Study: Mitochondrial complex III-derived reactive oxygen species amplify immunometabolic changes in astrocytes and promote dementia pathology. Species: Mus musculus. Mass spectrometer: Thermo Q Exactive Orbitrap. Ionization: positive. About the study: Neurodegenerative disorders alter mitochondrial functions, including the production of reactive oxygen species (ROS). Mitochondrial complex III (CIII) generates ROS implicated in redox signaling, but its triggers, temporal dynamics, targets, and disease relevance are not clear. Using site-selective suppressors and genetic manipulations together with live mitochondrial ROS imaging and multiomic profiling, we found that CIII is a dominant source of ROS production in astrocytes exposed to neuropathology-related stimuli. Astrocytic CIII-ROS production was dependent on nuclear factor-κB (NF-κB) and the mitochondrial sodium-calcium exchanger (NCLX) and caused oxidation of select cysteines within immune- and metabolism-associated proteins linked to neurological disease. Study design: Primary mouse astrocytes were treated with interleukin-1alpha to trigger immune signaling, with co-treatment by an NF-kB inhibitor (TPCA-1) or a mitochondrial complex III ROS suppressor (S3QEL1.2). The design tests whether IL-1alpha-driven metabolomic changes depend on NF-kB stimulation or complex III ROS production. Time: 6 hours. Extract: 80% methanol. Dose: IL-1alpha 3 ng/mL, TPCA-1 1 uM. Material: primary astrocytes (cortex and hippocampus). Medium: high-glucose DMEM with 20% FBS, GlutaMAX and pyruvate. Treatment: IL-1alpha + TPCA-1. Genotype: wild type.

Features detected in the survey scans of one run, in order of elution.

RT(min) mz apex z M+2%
13.03 220.009 5.0e4 - -
13.03 229.980 3.4e4 - -
13.05 292.102 1.6e5 - -
13.05 994.304 3.1e4 - -
13.07 198.027 3.7e5 - -
13.07 921.878 6.1e4 - -
13.07 847.863 4.2e4 - -
13.07 567.968 3.7e4 - -
13.09 419.176 8.7e4 - -
13.09 408.106 6.0e4 - -
13.09 272.052 5.9e4 - -
13.11 747.906 2.1e5 1 18
13.11 823.901 2.1e5 1 -
13.11 348.139 7.1e4 - -
13.11 845.871 5.0e4 - -
13.11 769.889 3.1e4 - -
13.13 353.118 2.4e5 1 -
13.13 605.979 1.4e5 - -
13.13 296.001 5.3e4 - -
13.13 943.861 5.3e4 - -
13.13 693.011 4.5e4 - -
13.13 80.657 4.0e4 - -
13.15 649.929 8.6e4 - -
13.15 508.034 8.0e4 - -
13.15 526.032 6.3e4 - -
13.15 710.218 6.2e4 - -
13.15 663.993 6.0e4 - -
13.15 311.090 5.3e4 - -
13.15 227.069 4.6e4 - -
13.15 221.017 4.3e4 - -
13.15 170.092 4.3e4 - -
13.15 306.129 3.1e4 - -
13.15 703.955 2.9e4 - -
13.15 323.090 2.9e4 - -
13.17 301.152 2.0e5 - -
13.17 326.107 1.2e5 - -
13.17 351.068 6.8e4 - -
13.17 731.604 5.2e4 1 -
13.17 710.363 4.8e4 - -
13.17 240.142 3.6e4 - -
